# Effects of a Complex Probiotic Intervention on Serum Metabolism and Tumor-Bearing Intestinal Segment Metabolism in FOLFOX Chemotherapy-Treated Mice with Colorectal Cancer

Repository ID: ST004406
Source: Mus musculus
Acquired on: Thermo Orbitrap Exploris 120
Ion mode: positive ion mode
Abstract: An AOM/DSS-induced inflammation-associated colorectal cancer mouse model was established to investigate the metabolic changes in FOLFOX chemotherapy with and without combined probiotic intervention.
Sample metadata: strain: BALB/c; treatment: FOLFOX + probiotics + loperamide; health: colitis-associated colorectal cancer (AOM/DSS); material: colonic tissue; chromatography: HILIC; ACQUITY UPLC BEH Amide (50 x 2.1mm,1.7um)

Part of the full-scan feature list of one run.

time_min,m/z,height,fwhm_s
2.35,276.049,1.2e6,4
2.35,361.274,1.2e6,3
2.35,643.286,1.1e6,3
2.35,268.152,8.8e5,4
2.35,603.293,8.0e5,3
2.35,659.259,6.9e5,3
2.35,580.361,4.0e5,3
2.35,401.287,3.8e5,3
2.35,645.302,2.8e5,3
2.35,204.123,2.8e5,5
2.35,263.175,2.4e5,19
2.35,194.104,2.3e5,3
2.36,224.113,1.1e6,4
2.36,522.283,9.3e5,3
2.36,295.075,7.0e5,13
2.36,151.087,6.6e5,12
2.36,187.096,5.8e5,4
2.36,262.119,4.7e5,3
2.36,85.028,4.6e5,5
2.36,206.102,3.9e5,4
2.36,85.030,2.9e5,4
2.36,339.289,2.5e5,3
2.38,161.071,1.4e6,13
2.38,175.086,8.9e5,5
2.38,160.097,3.6e5,4
2.38,351.185,2.9e5,4
2.38,337.149,2.7e5,5
2.38,277.064,2.4e5,14
2.38,267.095,2.3e5,7
2.38,552.330,2.3e5,3
2.39,192.113,6.1e5,6
2.39,597.303,4.9e5,3
2.39,129.139,4.1e5,19
2.39,172.063,3.9e5,5
2.39,337.274,3.6e5,3
2.39,614.330,3.4e5,3
2.39,353.122,3.3e5,7
2.39,191.095,3.2e5,5
2.39,207.076,2.9e5,19
2.39,619.286,2.7e5,3
2.40,548.296,2.0e6,3
2.40,128.082,1.9e6,17
2.40,564.270,1.1e6,3
2.40,122.081,6.6e5,21
2.40,253.118,5.3e5,3
2.40,161.103,4.5e5,16
2.40,586.252,3.6e5,3
2.40,170.129,3.1e5,11
2.40,178.072,2.5e5,21
2.40,225.207,2.4e5,41
2.41,88.087,3.0e6,10
2.41,274.165,1.2e6,3
2.41,223.094,5.3e5,7
2.41,316.212,2.6e5,3
2.42,118.086,1.5e6,16
2.42,168.025,5.2e5,13
2.42,113.107,4.5e5,19
2.42,104.992,3.5e5,15
2.42,435.112,2.3e5,3
2.43,256.140,2.1e6,7
2.43,130.123,9.4e5,9
2.43,118.123,8.8e5,3
2.43,300.181,4.2e5,3
2.43,159.168,3.1e5,32
2.43,126.102,3.1e5,13
2.43,116.107,2.9e5,4
2.44,601.335,2.4e6,3
2.44,170.081,2.0e6,4
2.44,219.080,2.0e6,3
2.44,90.091,1.7e6,5
2.44,219.134,1.5e6,9
2.44,639.291,8.8e5,3
2.44,227.086,7.9e5,3
2.44,498.283,7.4e5,3
2.44,72.081,7.3e5,20
2.44,563.336,6.5e5,3
2.44,110.071,6.0e5,11
2.44,127.104,5.7e5,9
2.44,243.060,5.3e5,3
2.44,127.093,3.8e5,6
2.44,159.088,3.6e5,10
2.44,206.064,3.1e5,14
2.44,339.107,3.1e5,4
2.44,82.065,2.9e5,11
2.44,127.090,2.5e5,8
2.44,206.045,2.2e5,14
2.44,323.133,2.2e5,5
2.45,623.317,2.4e6,3
2.45,244.079,1.3e6,6
2.45,260.053,8.9e5,7
2.45,256.097,8.8e5,3
2.45,227.102,5.2e5,5
2.45,399.260,4.3e5,3
2.45,160.042,4.0e5,3
2.45,621.302,3.6e5,3
2.45,359.265,3.4e5,3
2.45,254.113,3.2e5,4
2.45,581.308,3.0e5,3
2.45,315.166,2.8e5,10
2.45,232.108,2.3e5,5
